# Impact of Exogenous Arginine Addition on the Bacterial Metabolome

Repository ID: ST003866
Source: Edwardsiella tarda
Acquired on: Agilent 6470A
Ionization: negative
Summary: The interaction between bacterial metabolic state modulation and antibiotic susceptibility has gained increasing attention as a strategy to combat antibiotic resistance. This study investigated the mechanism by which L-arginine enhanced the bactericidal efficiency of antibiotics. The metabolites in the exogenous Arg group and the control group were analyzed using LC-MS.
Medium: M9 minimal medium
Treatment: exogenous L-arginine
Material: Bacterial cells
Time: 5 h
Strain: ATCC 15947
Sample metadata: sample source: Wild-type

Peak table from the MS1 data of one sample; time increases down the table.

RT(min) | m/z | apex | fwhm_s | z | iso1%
5.88 | 117.918 | 1.0e6 | 44 | - | -
5.89 | 334.995 | 3.3e6 | 64 | - | -
5.89 | 304.986 | 2.8e6 | 44 | - | -
5.89 | 152.996 | 2.3e6 | 36 | - | -
5.89 | 196.983 | 2.3e6 | 10 | - | -
5.89 | 345.054 | 2.1e6 | 4 | - | -
5.89 | 303.026 | 1.9e6 | 32 | - | -
5.89 | 155.070 | 1.8e6 | 5 | - | -
5.89 | 243.005 | 1.8e6 | 35 | - | -
5.89 | 395.034 | 1.6e6 | 41 | - | -
5.89 | 193.008 | 1.6e6 | 12 | - | -
5.89 | 380.157 | 1.6e6 | 4 | - | -
5.89 | 149.060 | 1.4e6 | 6 | - | -
5.89 | 332.020 | 1.3e6 | 3 | - | -
5.89 | 318.040 | 1.2e6 | 2 | - | -
5.89 | 166.014 | 1.0e6 | 4 | - | -
5.89 | 413.042 | 1.0e6 | 4 | - | -
5.89 | 133.922 | 9.0e5 | 49 | - | -
5.89 | 168.029 | 8.7e5 | 2 | - | -
5.89 | 271.050 | 8.6e5 | 2 | - | -
5.89 | 202.109 | 8.4e5 | 2 | - | -
5.89 | 422.991 | 8.1e5 | 13 | - | -
5.89 | 210.982 | 7.5e5 | 31 | - | -
5.89 | 405.037 | 6.3e5 | 7 | - | -
5.89 | 409.049 | 6.0e5 | 7 | - | -
5.90 | 219.004 | 2.5e6 | 24 | - | -
5.90 | 198.998 | 2.3e6 | 20 | - | -
5.90 | 185.002 | 1.6e6 | 26 | - | -
5.90 | 201.112 | 1.6e6 | 4 | - | -
5.90 | 267.026 | 9.0e5 | 30 | - | -
5.90 | 279.025 | 8.8e5 | 31 | - | -
5.90 | 169.086 | 7.5e5 | 3 | - | -
5.90 | 201.013 | 7.3e5 | 14 | - | -
5.91 | 231.004 | 3.3e6 | 21 | - | -
5.91 | 234.999 | 2.8e6 | 35 | - | -
5.91 | 207.004 | 2.5e6 | 18 | - | -
5.91 | 166.991 | 1.8e6 | 29 | - | -
5.91 | 347.032 | 1.5e6 | 37 | - | -
5.91 | 173.024 | 1.3e6 | 4 | - | -
5.91 | 235.019 | 1.1e6 | 29 | - | -
5.91 | 299.032 | 9.1e5 | 8 | - | -
5.91 | 301.047 | 8.4e5 | 21 | - | -
5.91 | 373.032 | 6.6e5 | 22 | - | -
5.91 | 357.037 | 6.5e5 | 13 | - | -
5.92 | 208.095 | 2.6e6 | 5 | - | -
5.92 | 315.027 | 1.9e6 | 33 | - | -
5.92 | 260.980 | 1.8e6 | 7 | - | -
5.92 | 307.077 | 1.8e6 | 4 | - | -
5.92 | 164.996 | 1.8e6 | 38 | - | -
5.92 | 322.088 | 1.7e6 | 6 | - | -
5.92 | 249.015 | 1.5e6 | 35 | - | -
5.92 | 331.036 | 1.4e6 | 7 | - | -
5.92 | 217.107 | 1.0e6 | 3 | - | -
5.92 | 411.190 | 9.9e5 | 5 | - | -
5.92 | 151.000 | 8.2e5 | 4 | - | -
5.93 | 193.084 | 2.2e6 | 4 | - | -
5.93 | 339.103 | 2.2e6 | 4 | - | -
5.93 | 348.051 | 2.1e6 | 4 | - | -
5.93 | 319.038 | 2.0e6 | 24 | - | -
5.93 | 428.205 | 1.7e6 | 4 | - | -
5.93 | 237.035 | 1.3e6 | 30 | - | -
5.93 | 217.042 | 1.2e6 | 4 | - | -
5.93 | 693.382 | 1.2e6 | 2 | - | -
5.93 | 217.008 | 1.1e6 | 33 | - | -
5.93 | 181.007 | 8.3e5 | 17 | - | -
5.93 | 301.060 | 7.6e5 | 2 | - | -
5.93 | 250.987 | 7.1e5 | 2 | - | -
5.93 | 352.012 | 6.7e5 | 10 | - | -
5.93 | 296.980 | 6.5e5 | 15 | - | -
5.94 | 246.038 | 2.8e6 | 4 | - | -
5.94 | 265.010 | 2.4e6 | 44 | - | -
5.94 | 285.016 | 1.9e6 | 40 | - | -
5.94 | 345.060 | 1.9e6 | 2 | - | -
5.94 | 256.059 | 1.6e6 | 4 | - | -
5.94 | 379.039 | 1.5e6 | 32 | - | -
5.94 | 173.002 | 1.4e6 | 37 | - | -
5.94 | 295.019 | 1.3e6 | 50 | - | -
5.94 | 183.102 | 1.2e6 | 5 | - | -
5.94 | 132.989 | 1.2e6 | 43 | - | -
5.94 | 322.976 | 1.1e6 | 13 | - | -
5.94 | 225.113 | 1.0e6 | 4 | - | -
5.94 | 122.032 | 9.4e5 | 4 | - | -
5.94 | 189.112 | 9.4e5 | 3 | - | -
5.94 | 259.019 | 9.0e5 | 32 | - | -
5.94 | 314.025 | 8.1e5 | 2 | - | -
5.94 | 161.001 | 6.7e5 | 30 | - | -
5.94 | 224.979 | 6.6e5 | 7 | - | -
5.95 | 227.074 | 2.8e6 | 4 | - | -
5.95 | 260.996 | 2.5e6 | 31 | - | -
5.95 | 335.033 | 1.6e6 | 33 | - | -
5.95 | 280.041 | 1.5e6 | 3 | - | -
5.95 | 213.014 | 1.2e6 | 29 | - | -
5.96 | 562.288 | 3.0e6 | 4 | 1 | 28
5.96 | 282.132 | 1.7e6 | 4 | - | -
5.96 | 173.117 | 1.1e6 | 3 | - | -
5.98 | 261.015 | 1.6e6 | 39 | - | -
5.99 | 258.171 | 1.3e6 | 4 | - | -
5.99 | 260.916 | 8.5e5 | 45 | - | -
6.00 | 208.983 | 2.6e6 | 20 | - | -
6.00 | 150.001 | 1.8e6 | 4 | - | -
6.01 | 521.263 | 2.9e6 | 4 | - | -
6.01 | 247.020 | 1.8e6 | 15 | - | -
6.01 | 604.245 | 8.6e5 | 3 | - | -
6.01 | 408.974 | 7.2e5 | 3 | - | -
6.01 | 104.953 | 6.0e5 | 4 | - | -
6.02 | 281.946 | 3.3e6 | 4 | - | -
6.02 | 413.024 | 2.6e6 | 47 | - | -
6.02 | 177.055 | 2.3e6 | 4 | - | -
6.02 | 181.086 | 1.5e6 | 5 | - | -
6.02 | 267.967 | 1.1e6 | 3 | - | -
6.02 | 320.980 | 8.9e5 | 68 | - | -
6.02 | 533.025 | 8.8e5 | 20 | - | -
6.02 | 409.049 | 7.5e5 | 9 | - | -
6.03 | 340.986 | 2.1e6 | 7 | - | -
6.03 | 483.027 | 1.2e6 | 59 | - | -
6.03 | 159.102 | 1.1e6 | 6 | - | -
6.03 | 185.081 | 9.7e5 | 2 | - | -
6.03 | 515.035 | 8.6e5 | 15 | - | -
6.03 | 257.139 | 7.8e5 | 3 | - | -
6.03 | 415.039 | 7.1e5 | 4 | - | -
6.04 | 365.023 | 2.9e6 | 35 | - | -
6.04 | 259.155 | 2.1e6 | 4 | - | -
6.04 | 352.986 | 1.9e6 | 60 | - | -
6.04 | 118.926 | 1.6e6 | 140 | - | -
6.04 | 351.044 | 1.6e6 | 23 | - | -
6.04 | 367.039 | 1.0e6 | 30 | - | -
6.05 | 519.009 | 9.6e5 | 19 | - | -
6.05 | 365.887 | 9.2e5 | 55 | - | -
6.05 | 356.023 | 8.9e5 | 17 | - | -
6.05 | 449.277 | 8.9e5 | 2 | - | -
6.05 | 465.037 | 8.4e5 | 29 | - | -
6.05 | 291.025 | 7.9e5 | 25 | - | -
6.06 | 286.976 | 2.1e6 | 5 | - | -
6.06 | 145.086 | 1.9e6 | 4 | - | -
6.06 | 371.900 | 1.3e6 | 39 | - | -
6.06 | 258.916 | 7.3e5 | 21 | - | -
6.07 | 353.023 | 3.1e6 | 31 | - | -
6.07 | 216.988 | 2.8e6 | 30 | - | -
6.07 | 152.034 | 2.7e6 | 4 | - | -
6.07 | 255.006 | 2.2e6 | 38 | - | -
6.07 | 317.022 | 1.8e6 | 37 | - | -
6.07 | 369.239 | 1.5e6 | 3 | - | -
6.07 | 342.007 | 1.0e6 | 21 | - | -
6.07 | 357.921 | 7.6e5 | 21 | - | -
6.07 | 251.092 | 7.4e5 | 2 | - | -
6.08 | 206.988 | 3.2e6 | 11 | - | -
6.08 | 384.992 | 2.4e6 | 53 | - | -
6.08 | 237.015 | 1.1e6 | 31 | - | -
6.09 | 291.082 | 2.3e6 | 4 | - | -
6.09 | 251.011 | 1.7e6 | 33 | - | -
6.09 | 501.019 | 1.1e6 | 26 | - | -
6.09 | 359.070 | 1.1e6 | 2 | - | -
6.09 | 252.903 | 7.7e5 | 17 | - | -
6.10 | 275.054 | 2.7e6 | 4 | - | -
6.10 | 131.049 | 1.1e6 | 2 | - | -
6.10 | 498.247 | 9.8e5 | 4 | - | -
6.10 | 343.038 | 8.8e5 | 4 | - | -
6.11 | 288.991 | 2.7e6 | 37 | - | -
6.11 | 385.030 | 1.9e6 | 39 | - | -
6.11 | 411.026 | 1.5e6 | 42 | - | -
6.11 | 269.021 | 1.3e6 | 29 | - | -
6.11 | 265.108 | 1.2e6 | 2 | - | -
6.11 | 327.025 | 1.2e6 | 48 | - | -
6.11 | 371.032 | 7.0e5 | 8 | - | -
6.12 | 202.993 | 3.0e6 | 38 | - | -
6.12 | 267.006 | 2.7e6 | 36 | - | -
6.12 | 232.984 | 2.7e6 | 34 | - | -
6.12 | 298.994 | 2.7e6 | 59 | - | -
6.12 | 313.010 | 2.5e6 | 50 | - | -
6.12 | 311.012 | 2.4e6 | 30 | - | -
6.12 | 277.010 | 2.2e6 | 35 | - | -
6.12 | 293.003 | 2.1e6 | 48 | - | -
6.12 | 275.013 | 1.3e6 | 53 | - | -
6.12 | 970.473 | 9.8e5 | 3 | - | -
6.12 | 415.954 | 8.8e5 | 5 | - | -
6.12 | 391.039 | 7.9e5 | 22 | - | -
6.12 | 491.054 | 7.5e5 | 10 | - | -
6.12 | 326.903 | 7.2e5 | 5 | - | -
6.13 | 369.035 | 3.0e6 | 26 | - | -
6.13 | 445.031 | 2.3e6 | 38 | - | -
6.13 | 401.041 | 2.1e6 | 26 | - | -
6.13 | 297.016 | 1.6e6 | 43 | - | -
6.13 | 399.045 | 8.5e5 | 11 | - | -
6.14 | 431.014 | 3.3e6 | 48 | - | -
6.14 | 238.994 | 2.8e6 | 31 | - | -
6.14 | 449.005 | 2.8e6 | 53 | - | -
6.14 | 395.013 | 2.6e6 | 48 | - | -
6.14 | 347.013 | 2.4e6 | 44 | - | -
6.14 | 429.036 | 2.0e6 | 29 | - | -
6.14 | 477.037 | 1.4e6 | 42 | - | -
6.14 | 427.040 | 1.4e6 | 41 | - | -
6.14 | 441.036 | 1.2e6 | 41 | - | -
6.14 | 459.047 | 9.6e5 | 29 | - | -
6.14 | 359.032 | 8.6e5 | 36 | - | -
6.15 | 240.990 | 3.1e6 | 36 | - | -
6.15 | 386.989 | 2.9e6 | 40 | - | -
6.15 | 367.019 | 2.6e6 | 36 | - | -
6.15 | 463.021 | 2.5e6 | 45 | - | -
6.15 | 338.013 | 2.5e6 | 4 | - | -
6.15 | 250.142 | 2.1e6 | 4 | - | -
